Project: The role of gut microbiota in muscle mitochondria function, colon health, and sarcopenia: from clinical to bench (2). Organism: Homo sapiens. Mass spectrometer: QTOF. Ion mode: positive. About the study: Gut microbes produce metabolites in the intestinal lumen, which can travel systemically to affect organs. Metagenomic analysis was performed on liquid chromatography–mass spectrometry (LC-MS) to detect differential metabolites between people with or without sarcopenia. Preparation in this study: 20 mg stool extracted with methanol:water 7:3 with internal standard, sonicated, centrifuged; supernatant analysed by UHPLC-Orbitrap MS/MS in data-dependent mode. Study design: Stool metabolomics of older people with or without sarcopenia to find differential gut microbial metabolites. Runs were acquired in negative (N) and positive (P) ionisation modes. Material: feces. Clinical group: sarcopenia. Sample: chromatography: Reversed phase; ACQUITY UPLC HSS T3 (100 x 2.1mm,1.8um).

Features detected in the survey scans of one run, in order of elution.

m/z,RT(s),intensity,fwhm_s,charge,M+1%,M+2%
372.2,306,5.6e2,8,-,-,-
670.1,306,3.3e2,2,-,-,-
381.3,306,6.4e2,7,-,-,-
669.8,306,2.9e2,2,-,-,-
784.5,307,6.8e2,2,-,-,-
426.3,307,4.0e2,2,-,-,-
452.3,307,3.1e2,6,-,-,-
375.2,307,7.4e2,4,-,-,-
196.1,307,6.3e2,3,-,-,-
493.3,307,6.0e2,3,-,-,-
547.3,308,7.2e2,4,1,41,-
700.8,308,3.6e2,2,-,-,-
738.4,308,8.6e2,3,-,-,-
699.4,308,3.5e2,2,-,-,-
487.2,308,3.5e2,3,-,-,-
306.1,309,1.0e3,3,-,-,-
162.0,309,9.0e2,3,-,-,-
242.1,309,6.2e2,2,-,-,-
114.1,309,5.7e2,2,-,-,-
360.2,309,3.5e2,6,-,-,-
98.1,309,6.9e2,3,-,-,-
345.1,309,3.6e2,2,-,-,-
259.1,310,6.8e2,3,-,-,-
643.3,310,3.4e2,3,-,-,-
464.3,310,2.8e2,3,-,-,-
100.0,310,2.7e2,2,-,-,-
257.0,310,1.5e3,33,-,-,-
467.3,310,8.4e2,3,-,-,-
309.2,310,5.6e2,8,-,-,-
349.2,310,3.7e2,13,-,-,-
514.2,311,4.3e2,2,-,-,-
609.4,311,1.2e3,3,1,35,-
743.5,311,3.3e2,2,-,-,-
491.4,312,9.3e2,5,-,-,-
301.2,312,6.6e2,5,-,-,-
181.0,312,1.4e3,35,-,-,-
710.4,312,4.0e2,4,-,-,-
579.4,312,3.6e2,3,-,-,-
352.3,312,3.3e2,2,-,-,-
83.0,312,3.1e2,28,-,-,-
94.0,313,4.1e2,48,-,-,-
577.3,313,3.0e2,5,-,-,-
433.4,313,1.5e3,6,-,-,-
339.0,313,4.7e2,30,-,-,-
163.1,314,7.6e2,20,-,-,-
465.2,314,4.3e2,2,-,-,-
360.2,314,3.4e2,9,-,-,-
255.2,314,3.3e2,4,-,-,-
677.3,314,2.8e2,5,-,-,-
95.1,314,2.8e2,7,-,-,-
461.3,315,5.9e2,2,-,-,-
281.2,315,3.3e2,4,-,-,-
213.1,315,3.0e2,6,-,-,-
328.2,315,1.9e3,4,-,-,-
350.2,315,8.2e2,4,-,-,-
517.2,315,5.3e2,2,-,-,-
209.2,315,4.4e2,23,-,-,-
100.0,315,3.1e2,9,-,-,-
611.3,315,2.8e2,3,-,-,-
465.3,316,1.2e3,3,1,27,-
487.2,316,5.9e2,5,-,-,-
87.0,316,5.7e2,29,-,-,-
816.8,316,4.1e2,2,-,-,-
365.2,317,3.9e2,20,-,-,-
227.2,317,2.9e2,11,-,-,-
818.2,317,2.8e2,2,-,-,-
470.3,317,6.3e2,3,-,-,-
305.2,317,4.5e2,20,-,-,-
351.2,317,3.2e2,4,-,-,-
407.1,318,1.0e3,3,-,-,-
263.0,318,4.9e2,29,-,-,-
832.8,318,4.8e2,2,-,-,-
200.2,318,3.7e2,11,-,-,-
240.1,318,1.7e3,3,1,15,-
846.2,318,4.4e2,2,-,-,-
846.5,318,4.1e2,2,-,-,-
265.2,318,3.8e2,8,-,-,-
640.2,318,3.4e2,2,-,-,-
847.8,319,6.4e2,2,-,-,-
848.2,319,4.6e2,2,-,-,-
845.9,319,4.3e2,2,-,-,-
640.4,319,4.0e2,2,-,-,-
651.4,319,7.2e2,2,1,42,-
860.9,319,6.5e2,2,-,-,-
862.5,319,6.4e2,2,-,-,-
860.5,319,5.4e2,2,-,-,-
651.7,319,5.1e2,2,1,59,-
862.2,319,4.9e2,2,-,-,-
651.2,319,4.4e2,2,-,-,-
861.2,319,4.0e2,2,-,-,-
650.2,319,3.9e2,2,-,-,-
309.2,319,3.9e2,10,-,-,-
343.2,319,3.1e2,2,-,-,-
357.2,320,1.1e3,3,-,-,-
534.4,320,1.0e3,2,-,-,-
862.9,320,5.6e2,2,-,-,-
876.9,320,5.3e2,3,-,-,-
207.2,320,3.3e2,4,-,-,-
877.2,320,7.5e2,3,-,-,-
662.4,320,6.5e2,2,-,-,-
875.5,320,6.1e2,3,-,-,-
877.5,320,5.9e2,2,-,-,-
211.1,320,5.1e2,8,-,-,-
662.2,320,4.7e2,3,-,-,-
875.9,320,4.7e2,2,-,-,-
875.2,320,4.6e2,2,-,-,-
251.2,320,3.7e2,6,-,-,-
95.1,320,3.5e2,6,-,-,-
195.0,321,1.6e3,4,-,-,-
189.0,321,1.4e3,3,-,-,-
673.4,321,7.7e2,3,1,61,-
673.2,321,6.3e2,3,-,-,-
889.9,321,5.9e2,2,-,-,-
672.4,321,5.6e2,2,-,-,-
890.6,321,5.5e2,3,-,-,-
671.9,321,4.6e2,2,-,-,-
361.1,321,4.6e2,2,-,-,-
249.1,321,4.2e2,9,-,-,-
891.9,321,8.1e2,3,-,-,-
627.3,321,6.3e2,2,-,-,-
672.2,321,6.3e2,3,-,-,-
892.2,321,6.1e2,3,-,-,-
893.5,321,4.6e2,2,-,-,-
230.0,321,3.9e2,2,-,-,-
983.5,322,1.3e3,2,-,-,-
463.3,322,1.2e3,3,1,28,-
547.3,322,1.2e3,5,1,31,-
906.5,322,1.0e3,3,-,-,-
684.7,322,7.9e2,3,1,64,-
519.2,322,7.7e2,3,-,-,-
905.2,322,7.6e2,3,-,-,-
271.0,322,7.2e2,4,-,-,-
683.2,322,7.0e2,3,-,-,-
890.2,322,6.6e2,3,-,-,-
682.9,322,6.0e2,2,-,-,-
681.3,322,5.4e2,2,-,-,-
891.5,322,5.3e2,3,1,60,-
683.4,322,4.9e2,2,-,-,-
908.2,322,4.0e2,3,-,-,-
195.1,322,3.7e2,5,-,-,-
908.5,322,3.2e2,2,-,-,-
904.9,322,1.1e3,3,-,-,-
571.3,322,1.0e3,3,-,-,-
684.4,322,9.9e2,3,1,51,-
906.9,322,8.4e2,3,-,-,-
906.2,322,8.3e2,3,-,-,-
904.6,322,7.5e2,3,1,55,-
684.2,322,7.0e2,3,-,-,-
684.9,322,5.1e2,2,-,-,-
695.9,322,4.4e2,2,-,-,-
926.5,322,3.9e2,2,-,-,-
695.4,323,1.2e3,3,1,46,-
695.7,323,1.1e3,2,1,43,-
921.6,323,1.1e3,3,-,-,-
920.9,323,1.0e3,3,-,-,-
695.2,323,9.5e2,3,1,42,-
694.2,323,9.2e2,3,-,-,-
919.9,323,9.2e2,3,-,-,-
694.4,323,9.0e2,2,-,-,-
923.2,323,4.4e2,2,-,-,-
697.2,323,3.9e2,2,-,-,-
921.2,323,1.2e3,3,-,-,-
919.6,323,1.2e3,3,-,-,-
706.3,323,1.1e3,3,1,58,-
919.2,323,7.8e2,3,1,84,-
694.0,323,7.2e2,3,-,-,-
935.9,323,1.9e3,3,-,-,-
934.2,323,1.9e3,3,-,-,-
706.5,323,1.5e3,3,1,53,-
934.6,323,1.4e3,3,1,94,-
706.7,323,1.3e3,3,1,60,-
936.2,323,1.3e3,3,1,42,22
705.2,323,1.2e3,3,1,68,29
705.4,323,1.2e3,3,-,-,-
933.9,323,1.1e3,3,1,59,-
728.1,323,8.5e2,2,1,59,-
704.9,323,8.1e2,3,1,69,-
706.9,323,6.0e2,2,-,-,-
937.9,323,5.0e2,2,-,-,-
721.2,323,4.2e2,2,-,-,-
717.5,324,1.9e3,3,1,53,-
717.7,324,1.6e3,3,1,58,-
950.9,324,1.4e3,3,1,37,25
716.5,324,1.1e3,3,-,-,-
716.0,324,1.0e3,3,1,68,-
717.9,324,8.9e2,2,-,-,-
579.4,324,5.1e2,4,-,-,-
941.2,324,4.6e2,2,-,-,-
722.7,324,4.3e2,2,-,-,-
955.9,324,4.2e2,2,-,-,-
721.5,324,4.0e2,2,-,-,-
956.2,324,3.7e2,2,-,-,-
710.5,324,3.4e2,2,-,-,-
949.3,324,1.9e3,2,1,73,-
963.3,324,1.4e3,3,1,70,-
716.2,324,1.4e3,3,-,-,-
948.6,324,1.4e3,3,1,74,-
717.2,324,1.2e3,3,1,64,-
716.7,324,6.7e2,3,-,-,-
732.5,324,5.0e2,2,-,-,-
733.4,324,4.2e2,2,-,-,-
970.2,324,3.8e2,2,-,-,-
727.2,325,1.9e3,3,-,-,-
963.9,325,1.7e3,3,1,84,-
727.5,325,1.7e3,2,-,-,-
728.2,325,1.7e3,3,1,54,-
727.0,325,1.4e3,3,1,62,-
290.3,325,1.2e3,3,-,-,-
729.0,325,1.2e3,3,1,71,27
967.2,325,7.4e2,2,-,-,-
970.6,325,5.5e2,5,-,-,-
586.4,325,5.1e2,2,-,-,-
733.7,325,4.5e2,2,-,-,-
743.2,325,4.4e2,2,-,-,-
595.0,325,4.3e2,2,-,-,-
732.7,325,4.0e2,2,-,-,-
970.9,325,3.8e2,2,-,-,-
738.5,325,1.9e3,3,-,-,-
977.9,325,1.8e3,3,1,69,-
738.2,325,1.8e3,3,1,36,-
738.0,325,1.5e3,3,1,46,-
738.7,325,1.2e3,3,-,-,-
740.0,325,1.2e3,3,1,59,-
981.9,325,8.0e2,3,-,-,-
604.8,325,6.6e2,2,-,-,-
744.7,325,6.3e2,2,-,-,-
743.5,325,6.1e2,2,1,77,-
985.2,325,6.0e2,2,-,-,-
740.2,325,5.9e2,3,-,-,-
743.7,325,5.6e2,2,-,-,-
745.0,325,5.1e2,2,-,-,-
985.6,325,4.8e2,2,1,77,-
984.9,325,4.8e2,2,1,79,-
986.9,325,4.3e2,2,-,-,-
972.2,325,4.2e2,2,-,-,-
596.0,325,3.8e2,2,-,-,-
750.2,326,1.8e3,3,1,66,23
992.6,326,1.8e3,3,1,70,-
749.0,326,1.5e3,3,1,38,-
751.0,326,1.3e3,2,1,59,28
749.7,326,1.2e3,3,-,-,-
435.2,326,1.0e3,3,-,-,-
604.0,326,7.7e2,2,-,-,-
751.2,326,7.6e2,3,1,54,-
755.8,326,7.5e2,3,-,-,-
596.4,326,7.1e2,3,-,-,-
1000.3,326,6.2e2,3,1,75,-
1001.6,326,5.7e2,2,-,-,-
754.7,326,5.6e2,2,-,-,-
603.8,326,5.2e2,2,-,-,-
754.2,326,4.9e2,2,1,71,-
999.6,326,4.3e2,2,-,-,-
595.6,326,4.0e2,2,-,-,-
602.8,326,3.3e2,2,-,-,-
412.3,326,1.3e3,3,-,-,-
760.7,326,1.3e3,3,-,-,-
443.3,326,1.2e3,4,1,34,-
612.9,326,9.3e2,2,1,34,-
754.5,326,7.8e2,2,1,78,-
613.8,326,7.6e2,2,-,-,-
765.7,326,7.2e2,2,-,-,-
756.0,326,6.9e2,2,-,-,-
766.9,326,6.8e2,2,-,-,-
604.2,326,6.4e2,2,-,-,-
1014.6,326,6.1e2,3,-,-,-
999.9,326,5.9e2,3,-,-,-
1016.3,326,5.5e2,2,-,-,-
605.0,326,5.2e2,2,-,-,-
766.0,326,4.7e2,2,-,-,-
1014.3,326,3.9e2,2,-,-,-
603.0,326,3.6e2,2,-,-,-
100.0,326,3.5e2,4,-,-,-
760.0,327,1.8e3,3,1,34,-
1007.3,327,1.6e3,3,1,96,-
762.0,327,1.5e3,3,1,64,25
771.7,327,1.2e3,3,-,-,-
612.8,327,8.5e2,3,1,53,-
766.7,327,8.4e2,2,-,-,-
614.0,327,7.4e2,2,-,-,-
765.5,327,6.6e2,3,-,-,-
611.8,327,6.4e2,2,-,-,-
1014.9,327,6.2e2,3,1,55,-
766.5,327,5.7e2,3,-,-,-
765.2,327,5.2e2,2,-,-,-
778.2,327,4.7e2,2,-,-,-
1015.3,327,4.5e2,2,-,-,-
613.2,327,4.5e2,2,-,-,-
1016.6,327,3.8e2,2,-,-,-
1022.0,327,1.7e3,3,1,92,-
773.0,327,1.7e3,3,1,64,24
771.0,327,1.6e3,3,1,54,-
777.7,327,9.0e2,3,-,-,-
1025.9,327,8.4e2,3,-,-,-
773.2,327,8.3e2,3,1,56,-
778.0,327,8.3e2,2,-,-,-
622.6,327,7.8e2,3,1,56,-
621.9,327,7.3e2,2,-,-,-
776.7,327,7.2e2,2,-,-,-
1029.6,327,7.0e2,2,-,-,-
776.5,327,6.9e2,3,-,-,-
1029.3,327,6.7e2,3,-,-,-
620.6,327,6.2e2,2,-,-,-
1030.9,327,5.1e2,2,-,-,-
776.2,327,5.1e2,3,-,-,-
620.8,327,4.9e2,2,-,-,-
612.6,327,4.4e2,3,-,-,-
1028.9,327,4.4e2,2,1,79,-
777.0,327,4.3e2,2,-,-,-
625.8,327,2.6e2,2,-,-,-
1036.6,328,1.7e3,3,1,79,-
784.0,328,1.5e3,3,1,54,29
782.0,328,1.5e3,3,1,54,-
630.4,328,1.2e3,3,1,46,-
784.2,328,9.9e2,2,1,49,-
631.4,328,8.8e2,3,1,46,-
630.2,328,8.7e2,3,1,66,-
621.7,328,8.7e2,3,1,58,-
621.6,328,8.0e2,3,-,-,-
789.0,328,7.9e2,2,-,-,-
787.5,328,7.8e2,3,1,70,-
787.7,328,7.8e2,3,1,70,-
630.6,328,7.8e2,2,-,-,-
788.7,328,7.6e2,3,-,-,-
621.4,328,7.5e2,3,-,-,-
622.8,328,7.0e2,3,1,63,-
1043.9,328,6.5e2,3,-,-,-
622.4,328,6.4e2,3,-,-,-
788.0,328,5.5e2,2,-,-,-
1045.6,328,5.4e2,2,-,-,-
787.2,328,5.4e2,2,-,-,-
1044.3,328,5.3e2,2,-,-,-
1045.9,328,5.0e2,2,-,-,-
629.2,328,4.4e2,2,-,-,-
1031.3,328,4.2e2,2,-,-,-
793.0,328,1.7e3,2,1,45,-
782.7,328,1.3e3,3,-,-,-
639.1,328,1.0e3,2,1,55,-
640.2,328,9.1e2,2,-,-,-
631.6,328,8.3e2,3,1,49,-
638.9,328,6.9e2,2,1,54,-
629.4,328,6.8e2,2,-,-,-
800.0,328,6.4e2,2,-,-,-
789.2,328,5.8e2,2,-,-,-
629.6,328,5.0e2,2,-,-,-
638.0,328,4.2e2,2,-,-,-
1043.6,328,4.2e2,2,1,96,-
83.0,328,2.5e2,3,-,-,-
130.2,328,2.4e2,2,-,-,-
579.4,328,2.3e2,3,-,-,-
795.0,329,1.8e3,3,1,60,27
1051.3,329,1.7e3,3,1,86,-
793.7,329,1.4e3,3,-,-,-
639.3,329,1.2e3,3,1,62,-
639.4,329,1.0e3,3,1,56,-
795.2,329,9.1e2,2,1,41,-
798.5,329,8.5e2,3,1,80,-
798.7,329,7.3e2,2,1,68,-
1058.6,329,7.0e2,2,-,-,-
639.6,329,6.7e2,2,-,-,-
798.2,329,6.7e2,2,1,74,-
1059.0,329,6.6e2,3,-,-,-
1060.3,329,6.3e2,2,-,-,-
638.2,329,6.1e2,3,-,-,-
800.2,329,6.1e2,2,-,-,-
1060.6,329,4.6e2,2,-,-,-
1059.3,329,4.5e2,2,-,-,-
1058.3,329,3.7e2,2,-,-,-
806.0,329,1.8e3,3,1,48,25
1066.0,329,1.5e3,3,1,97,-
804.0,329,1.5e3,3,1,48,-
804.8,329,1.3e3,3,-,-,-
648.0,329,1.2e3,3,1,66,-
648.2,329,1.1e3,3,-,-,-
649.0,329,9.4e2,3,-,-,-
806.3,329,8.9e2,3,1,54,-
1070.0,329,8.7e2,3,1,43,-
657.0,329,8.7e2,3,1,64,-
647.8,329,8.6e2,3,1,67,-
648.4,329,8.3e2,3,-,-,-
810.7,329,7.6e2,2,-,-,-
809.7,329,7.5e2,2,1,75,-
647.2,329,7.0e2,3,-,-,-
809.5,329,6.9e2,3,1,81,-
1073.3,329,6.8e2,2,-,-,-
647.0,329,6.3e2,3,-,-,-
809.3,329,6.1e2,3,-,-,-
810.0,329,5.7e2,3,-,-,-
1075.0,329,5.7e2,2,-,-,-
1073.6,329,5.6e2,2,1,63,-
646.8,329,5.2e2,2,-,-,-
647.4,329,4.8e2,3,-,-,-
811.2,329,4.8e2,2,-,-,-
1075.3,329,4.1e2,2,-,-,-
1073.0,329,4.0e2,2,-,-,-
1081.3,330,1.9e3,3,-,-,-
1081.0,330,1.9e3,3,1,34,-
817.0,330,1.8e3,3,1,60,21
1083.0,330,1.8e3,3,1,46,29
815.0,330,1.4e3,3,1,42,-
1083.3,330,1.3e3,3,1,75,-
